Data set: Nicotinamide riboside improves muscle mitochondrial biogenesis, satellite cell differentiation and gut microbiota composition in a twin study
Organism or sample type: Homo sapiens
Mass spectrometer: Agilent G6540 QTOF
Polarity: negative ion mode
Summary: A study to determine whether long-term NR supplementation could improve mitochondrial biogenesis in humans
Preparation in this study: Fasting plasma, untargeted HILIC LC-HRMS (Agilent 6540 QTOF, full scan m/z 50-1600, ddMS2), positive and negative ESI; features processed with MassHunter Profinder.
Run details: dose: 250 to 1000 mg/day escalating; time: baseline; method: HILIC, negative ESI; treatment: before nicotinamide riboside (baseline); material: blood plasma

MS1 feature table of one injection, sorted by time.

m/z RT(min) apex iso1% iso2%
432.993 7.05 9.6e2 - -
406.991 7.05 9.0e2 - -
428.995 7.05 8.4e2 - -
582.992 7.06 9.3e2 - -
665.002 7.06 9.1e2 - -
274.995 7.06 8.3e2 - -
434.996 7.07 1.1e3 - -
442.993 7.07 8.6e2 - -
418.995 7.08 1.0e3 - -
444.993 7.08 9.2e2 - -
646.994 7.09 1.1e3 - -
305.001 7.09 8.8e2 - -
679.009 7.09 8.3e2 - -
615.003 7.10 1.1e3 - -
622.998 7.10 9.5e2 - -
376.990 7.10 8.8e2 - -
306.995 7.11 9.4e2 - -
669.007 7.11 9.3e2 - -
438.999 7.11 8.9e2 - -
420.995 7.12 1.0e3 - -
468.996 7.12 9.6e2 - -
455.004 7.12 9.1e2 - -
410.990 7.12 8.8e2 - -
186.104 7.13 1.1e3 - -
374.990 7.13 9.9e2 - -
226.994 7.13 8.9e2 - -
346.996 7.13 8.6e2 - -
398.991 7.13 8.3e2 - -
448.995 7.13 8.2e2 - -
259.002 7.14 8.8e2 - -
502.995 7.15 8.6e2 - -
226.996 7.16 1.1e3 - -
540.994 7.16 9.2e2 - -
631.005 7.16 9.2e2 - -
380.993 7.16 8.7e2 - -
517.002 7.16 8.5e2 - -
576.999 7.16 8.5e2 - -
514.999 7.17 8.9e2 - -
440.995 7.18 1.2e3 - -
568.997 7.18 9.2e2 - -
414.999 7.18 8.2e2 - -
341.002 7.19 9.9e2 - -
520.994 7.19 9.7e2 - -
720.994 7.19 9.6e2 - -
450.988 7.19 9.5e2 - -
564.994 7.19 8.5e2 - -
635.003 7.19 8.4e2 - -
400.994 7.20 1.2e3 - -
526.996 7.20 8.5e2 - -
412.995 7.21 8.4e2 - -
471.001 7.21 8.2e2 - -
368.987 7.22 9.4e2 - -
338.989 7.23 9.3e2 - -
344.989 7.23 9.3e2 - -
476.989 7.23 8.6e2 - -
572.997 7.24 8.2e2 - -
402.994 7.25 9.5e2 - -
294.984 7.25 9.2e2 - -
392.996 7.25 8.3e2 - -
336.992 7.26 1.0e3 - -
719.004 7.26 1.0e3 - -
470.995 7.27 9.7e2 - -
346.994 7.27 9.1e2 - -
422.995 7.27 9.1e2 - -
292.989 7.28 9.5e2 - -
374.994 7.28 9.1e2 - -
268.986 7.28 8.9e2 - -
452.998 7.29 9.8e2 - -
548.999 7.29 9.1e2 - -
516.995 7.29 8.3e2 - -
458.993 7.30 1.1e3 - -
508.998 7.30 9.4e2 - -
490.994 7.30 9.1e2 - -
308.998 7.31 1.3e3 - -
358.996 7.31 1.2e3 - -
504.999 7.31 9.8e2 - -
364.991 7.31 9.2e2 - -
547.002 7.31 8.8e2 - -
472.998 7.32 1.0e3 - -
538.997 7.32 9.6e2 - -
681.002 7.32 8.4e2 - -
432.998 7.33 8.9e2 - -
430.994 7.33 8.6e2 - -
748.995 7.33 8.6e2 - -
511.000 7.33 8.2e2 - -
256.987 7.34 1.2e3 - -
516.999 7.34 1.0e3 - -
612.995 7.34 8.4e2 - -
514.998 7.35 8.6e2 - -
386.992 7.35 8.5e2 - -
632.996 7.36 9.6e2 - -
579.002 7.36 8.5e2 - -
502.994 7.37 9.0e2 - -
561.003 7.37 8.2e2 - -
300.992 7.38 1.0e3 - -
534.997 7.38 9.4e2 - -
450.995 7.38 8.9e2 - -
587.008 7.38 8.7e2 - -
484.991 7.38 8.4e2 - -
651.004 7.38 8.2e2 - -
649.002 7.39 1.0e3 - -
699.000 7.39 8.4e2 - -
356.998 7.40 1.2e3 - -
454.998 7.40 9.0e2 - -
382.996 7.40 8.9e2 - -
587.000 7.40 8.6e2 - -
438.996 7.41 9.6e2 - -
452.999 7.41 8.9e2 - -
482.999 7.41 8.6e2 - -
394.988 7.41 8.3e2 - -
368.991 7.43 9.6e2 - -
396.993 7.44 1.0e3 - -
627.002 7.44 8.8e2 - -
344.990 7.44 8.8e2 - -
466.992 7.44 8.7e2 - -
482.995 7.45 8.5e2 - -
582.998 7.45 8.3e2 - -
314.990 7.46 1.0e3 - -
500.998 7.46 1.0e3 - -
656.995 7.46 9.2e2 - -
302.989 7.46 9.0e2 - -
408.989 7.46 8.8e2 - -
563.004 7.46 8.4e2 - -
476.993 7.49 8.2e2 - -
753.006 7.50 8.8e2 - -
336.988 7.50 8.4e2 - -
420.997 7.50 8.3e2 - -
605.002 7.50 8.3e2 - -
294.985 7.51 1.0e3 - -
366.992 7.52 8.8e2 - -
390.997 7.53 1.0e3 - -
464.995 7.54 9.6e2 - -
246.960 7.56 1.1e3 - -
218.988 7.59 1.1e3 - -
316.987 7.59 8.5e2 - -
408.993 7.60 1.1e3 - -
300.993 7.62 1.0e3 - -
495.000 7.63 8.3e2 - -
258.998 7.64 1.1e3 - -
416.996 7.64 9.9e2 - -
717.000 7.64 8.6e2 - -
631.007 7.64 8.5e2 - -
406.990 7.64 8.4e2 - -
344.992 7.64 8.2e2 - -
719.002 7.65 8.5e2 - -
697.002 7.66 1.2e3 - -
418.993 7.66 1.2e3 - -
368.989 7.66 1.2e3 - -
498.994 7.66 9.9e2 - -
537.004 7.66 9.0e2 - -
294.983 7.66 8.3e2 - -
358.998 7.67 1.1e3 - -
130.992 7.67 8.6e2 - -
534.998 7.67 8.3e2 - -
466.994 7.68 9.6e2 - -
458.991 7.68 9.6e2 - -
569.003 7.68 9.0e2 - -
394.992 7.68 8.3e2 - -
340.998 7.68 8.2e2 - -
318.988 7.69 9.3e2 - -
550.998 7.69 9.0e2 - -
322.991 7.69 8.4e2 - -
372.999 7.70 8.7e2 - -
438.990 7.71 9.0e2 - -
307.001 7.72 1.1e3 - -
450.995 7.72 9.6e2 - -
508.989 7.72 9.3e2 - -
180.991 7.72 9.1e2 - -
426.992 7.72 8.4e2 - -
391.003 7.73 9.4e2 - -
396.995 7.73 8.8e2 - -
390.998 7.74 1.1e3 - -
484.997 7.75 9.6e2 - -
486.998 7.75 9.3e2 - -
324.993 7.75 8.8e2 - -
566.996 7.75 8.4e2 - -
456.996 7.76 9.9e2 - -
259.002 7.76 9.1e2 - -
336.991 7.76 8.5e2 - -
467.001 7.76 8.2e2 - -
719.001 7.76 8.2e2 - -
400.994 7.77 9.9e2 - -
402.998 7.79 8.2e2 - -
294.986 7.81 1.0e3 - -
346.995 7.81 8.8e2 - -
619.005 7.81 8.7e2 - -
542.997 7.81 8.2e2 - -
356.995 7.82 1.2e3 - -
226.995 7.82 1.1e3 - -
322.996 7.82 9.1e2 - -
438.999 7.82 8.8e2 - -
516.998 7.83 8.9e2 - -
396.991 7.84 8.9e2 - -
280.983 7.84 8.8e2 - -
292.986 7.84 8.4e2 - -
336.995 7.85 1.2e3 - -
432.998 7.85 1.1e3 - -
540.996 7.85 1.0e3 - -
376.989 7.85 9.2e2 - -
705.002 7.85 8.2e2 - -
